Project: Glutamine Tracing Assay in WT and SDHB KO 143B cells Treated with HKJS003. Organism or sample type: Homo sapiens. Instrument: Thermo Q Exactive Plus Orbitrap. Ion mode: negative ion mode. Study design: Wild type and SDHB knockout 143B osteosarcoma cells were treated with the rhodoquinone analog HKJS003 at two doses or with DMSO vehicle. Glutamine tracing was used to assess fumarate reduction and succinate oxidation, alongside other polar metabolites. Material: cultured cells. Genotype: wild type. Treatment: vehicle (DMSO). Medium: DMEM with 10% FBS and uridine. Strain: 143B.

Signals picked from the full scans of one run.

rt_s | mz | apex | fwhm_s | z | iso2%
582 | 234.985 | 1.0e5 | 13 | - | -
582 | 96.937 | 1.0e5 | 7 | - | -
582 | 224.094 | 8.6e4 | 4 | - | -
582 | 335.961 | 8.0e4 | 14 | - | -
582 | 232.084 | 7.9e4 | 4 | - | -
582 | 267.100 | 7.6e4 | 4 | - | -
582 | 253.085 | 7.0e4 | 4 | - | -
582 | 230.068 | 6.5e4 | 4 | - | -
582 | 294.928 | 6.1e4 | 4 | - | -
582 | 276.025 | 5.6e4 | 9 | - | -
582 | 264.100 | 5.5e4 | 4 | - | -
582 | 249.149 | 5.5e4 | 4 | - | -
582 | 269.116 | 5.4e4 | 4 | 1 | -
582 | 288.131 | 5.3e4 | 10 | - | -
582 | 298.859 | 5.2e4 | 13 | - | -
582 | 570.911 | 5.2e4 | 16 | 1 | 45
583 | 278.975 | 1.9e5 | 14 | - | -
583 | 436.828 | 1.1e5 | 18 | - | -
583 | 96.976 | 1.1e5 | 6 | - | -
583 | 236.096 | 7.0e4 | 24 | - | -
583 | 364.945 | 5.7e4 | 10 | - | -
585 | 150.979 | 1.5e5 | 13 | - | -
585 | 429.021 | 1.3e5 | 13 | 1 | -
585 | 83.013 | 7.4e4 | 13 | - | -
585 | 140.071 | 6.6e4 | 13 | - | -
585 | 510.202 | 6.1e4 | 10 | - | -
585 | 141.055 | 6.1e4 | 7 | - | -
585 | 200.173 | 5.5e4 | 7 | - | -
586 | 495.183 | 2.9e5 | 12 | - | -
586 | 198.917 | 1.4e5 | 24 | - | -
586 | 412.870 | 1.3e5 | 21 | - | -
586 | 131.044 | 1.0e5 | 36 | - | -
586 | 467.152 | 1.0e5 | 12 | 1 | -
586 | 265.148 | 8.9e4 | 36 | - | -
586 | 260.125 | 8.9e4 | 13 | - | -
586 | 165.019 | 8.7e4 | 14 | - | -
586 | 104.024 | 8.5e4 | 6 | - | -
586 | 116.079 | 7.5e4 | 24 | - | -
586 | 126.019 | 5.9e4 | 9 | - | -
586 | 269.916 | 1.1e5 | 10 | 1 | -
586 | 313.116 | 9.5e4 | 11 | - | -
587 | 481.167 | 3.0e5 | 13 | 1 | -
587 | 198.893 | 2.9e5 | 22 | - | -
587 | 225.061 | 2.8e5 | 13 | - | -
587 | 94.003 | 2.6e5 | 6 | - | -
587 | 509.199 | 1.7e5 | 12 | - | -
587 | 115.014 | 1.5e5 | 6 | - | -
587 | 160.062 | 1.5e5 | 6 | - | -
587 | 147.030 | 1.3e5 | 9 | - | -
587 | 132.019 | 1.3e5 | 6 | - | -
587 | 146.054 | 1.2e5 | 6 | - | -
587 | 198.898 | 1.1e5 | 32 | - | -
587 | 165.077 | 1.1e5 | 7 | - | -
587 | 205.073 | 1.1e5 | 7 | - | -
587 | 135.067 | 1.0e5 | 7 | - | -
587 | 129.031 | 9.4e4 | 7 | - | -
587 | 96.044 | 8.4e4 | 6 | - | -
587 | 155.035 | 7.9e4 | 7 | - | -
587 | 155.045 | 7.4e4 | 16 | - | -
587 | 117.068 | 7.2e4 | 42 | - | -
587 | 266.922 | 5.8e4 | 10 | - | -
589 | 179.884 | 1.7e5 | 32 | - | -
589 | 126.055 | 8.5e4 | 6 | - | -
589 | 277.034 | 8.5e4 | 9 | - | -
589 | 496.186 | 8.3e4 | 12 | - | -
589 | 127.039 | 7.6e4 | 48 | - | -
589 | 314.113 | 7.2e4 | 9 | - | -
589 | 454.839 | 6.7e4 | 25 | - | -
589 | 211.134 | 6.1e4 | 17 | - | -
589 | 395.130 | 1.0e5 | 24 | - | -
590 | 236.903 | 3.5e5 | 19 | - | -
590 | 409.146 | 3.2e5 | 29 | 1 | -
590 | 423.162 | 3.2e5 | 26 | 1 | 4
590 | 136.990 | 1.3e5 | 49 | - | -
590 | 78.960 | 1.2e5 | 7 | - | -
590 | 176.889 | 9.3e4 | 29 | - | -
590 | 99.008 | 8.8e4 | 81 | - | -
590 | 219.007 | 7.1e4 | 30 | - | -
590 | 182.058 | 6.3e4 | 25 | - | -
590 | 132.041 | 6.1e4 | 6 | - | -
590 | 394.847 | 5.4e4 | 17 | - | -
590 | 164.115 | 5.4e4 | 10 | - | -
592 | 274.141 | 1.3e5 | 10 | 1 | -
592 | 314.881 | 9.3e4 | 16 | - | -
592 | 387.010 | 7.3e4 | 12 | - | -
592 | 125.023 | 6.2e4 | 23 | - | -
592 | 183.138 | 6.1e4 | 9 | - | -
592 | 104.034 | 5.3e4 | 23 | - | -
592 | 388.959 | 5.2e4 | 12 | - | -
593 | 182.996 | 1.9e5 | 39 | - | -
593 | 535.038 | 1.2e5 | 9 | 1 | -
593 | 170.996 | 1.2e5 | 48 | - | -
593 | 96.965 | 1.2e5 | 14 | - | -
593 | 196.891 | 1.1e5 | 7 | - | -
593 | 723.913 | 7.6e4 | 13 | - | -
593 | 172.105 | 5.9e4 | 9 | - | -
593 | 136.039 | 5.5e4 | 10 | - | -
595 | 573.964 | 2.4e5 | 13 | - | -
595 | 129.031 | 1.1e5 | 10 | - | -
595 | 78.955 | 7.6e4 | 6 | - | -
595 | 603.966 | 7.3e4 | 16 | 1 | -
595 | 186.157 | 6.5e4 | 38 | - | -
595 | 195.033 | 6.0e4 | 6 | - | -
595 | 132.040 | 5.9e4 | 7 | - | -
595 | 199.097 | 5.5e4 | 10 | - | -
595 | 263.475 | 3.7e5 | 12 | 2 | -
595 | 264.474 | 7.3e4 | 14 | - | -
596 | 296.820 | 3.2e5 | 29 | - | -
596 | 426.023 | 3.1e5 | 13 | - | -
596 | 199.073 | 9.9e4 | 7 | - | -
596 | 152.985 | 9.5e4 | 27 | - | -
596 | 176.046 | 9.2e4 | 14 | - | -
596 | 226.996 | 7.7e4 | 10 | - | -
596 | 111.008 | 7.6e4 | 9 | - | -
596 | 530.949 | 7.4e4 | 16 | 1 | -
596 | 130.050 | 7.3e4 | 35 | - | -
596 | 140.034 | 6.2e4 | 64 | - | -
596 | 117.045 | 5.7e4 | 6 | - | -
596 | 172.070 | 5.5e4 | 6 | - | -
596 | 508.980 | 3.2e5 | 13 | - | -
596 | 625.936 | 1.4e5 | 16 | 1 | 29
596 | 545.969 | 1.2e5 | 14 | - | -
596 | 574.964 | 9.1e4 | 13 | - | -
598 | 569.055 | 1.4e5 | 12 | - | -
598 | 509.977 | 1.4e5 | 13 | 1 | -
598 | 104.024 | 7.8e4 | 7 | - | -
598 | 286.478 | 7.8e4 | 10 | - | -
598 | 169.051 | 6.6e4 | 9 | - | -
598 | 184.998 | 6.6e4 | 7 | - | -
598 | 575.961 | 5.9e4 | 16 | - | -
599 | 184.001 | 3.6e5 | 13 | - | -
599 | 282.021 | 3.2e5 | 12 | 2 | -
599 | 529.955 | 1.7e5 | 13 | - | -
599 | 94.003 | 1.5e5 | 7 | - | -
599 | 354.839 | 1.2e5 | 22 | 1 | -
599 | 570.052 | 1.1e5 | 13 | 1 | -
599 | 140.045 | 9.1e4 | 13 | - | -
599 | 297.820 | 7.9e4 | 30 | - | -
599 | 94.040 | 5.5e4 | 7 | - | -
599 | 664.974 | 3.0e5 | 10 | 1 | 9
599 | 563.033 | 1.2e5 | 12 | 1 | -
600 | 84.019 | 7.7e4 | 9 | - | -
600 | 137.046 | 7.5e4 | 7 | - | -
600 | 502.921 | 7.3e4 | 10 | 1 | -
600 | 323.029 | 6.0e4 | 13 | - | -
600 | 126.019 | 5.6e4 | 12 | - | -
601 | 587.031 | 1.2e5 | 13 | 1 | -
602 | 155.045 | 6.2e4 | 10 | - | -
603 | 685.008 | 1.7e5 | 13 | 1 | -
603 | 272.000 | 7.1e4 | 13 | - | -
603 | 129.031 | 6.9e4 | 9 | - | -
603 | 149.060 | 5.6e4 | 9 | - | -
605 | 89.013 | 1.2e5 | 33 | - | -
605 | 182.963 | 8.0e4 | 35 | - | -
605 | 203.057 | 7.1e4 | 10 | - | -
605 | 164.115 | 5.7e4 | 10 | - | -
605 | 194.062 | 5.3e4 | 10 | - | -
605 | 275.872 | 9.6e4 | 45 | - | -
606 | 193.065 | 7.4e4 | 10 | - | -
606 | 180.989 | 6.6e4 | 13 | - | -
606 | 289.116 | 6.0e4 | 10 | 1 | -
606 | 123.038 | 5.6e4 | 6 | - | -
606 | 96.044 | 5.4e4 | 7 | - | -
608 | 190.048 | 7.6e4 | 12 | - | -
608 | 362.051 | 5.2e4 | 13 | - | -
609 | 319.044 | 1.5e5 | 10 | 1 | -
609 | 215.093 | 7.0e4 | 19 | - | -
611 | 182.046 | 7.6e4 | 28 | - | -
611 | 103.034 | 7.6e4 | 72 | - | -
611 | 199.097 | 7.3e4 | 49 | - | -
611 | 147.055 | 7.1e4 | 25 | - | -
611 | 149.035 | 6.9e4 | 9 | - | -
611 | 188.094 | 6.8e4 | 25 | - | -
611 | 143.035 | 6.4e4 | 6 | - | -
611 | 150.001 | 5.6e4 | 26 | - | -
611 | 172.105 | 5.5e4 | 6 | - | -
611 | 190.062 | 5.4e4 | 6 | - | -
612 | 200.057 | 1.0e5 | 32 | - | -
612 | 203.057 | 1.0e5 | 16 | - | -
612 | 199.001 | 9.7e4 | 12 | - | -
612 | 177.041 | 9.4e4 | 23 | - | -
612 | 227.105 | 8.7e4 | 5 | - | -
612 | 115.029 | 7.9e4 | 12 | - | -
612 | 170.046 | 7.6e4 | 22 | - | -
612 | 144.019 | 6.3e4 | 16 | - | -
612 | 172.070 | 5.9e4 | 12 | - | -
612 | 220.084 | 5.4e4 | 4 | - | -
613 | 241.012 | 1.6e5 | 12 | - | -
613 | 217.073 | 7.3e4 | 32 | - | -
613 | 164.065 | 5.6e4 | 7 | - | -
614 | 519.053 | 3.2e5 | 8 | 1 | -
614 | 416.967 | 1.3e5 | 12 | 1 | -
614 | 445.016 | 6.2e4 | 13 | - | -
614 | 571.199 | 5.3e4 | 12 | 1 | -
615 | 425.081 | 1.7e5 | 12 | - | -
615 | 378.982 | 1.7e5 | 13 | 1 | -
615 | 349.054 | 1.2e5 | 17 | 1 | -
615 | 476.959 | 1.1e5 | 14 | - | -
615 | 163.039 | 5.1e4 | 6 | - | -
615 | 359.949 | 1.3e5 | 12 | - | -
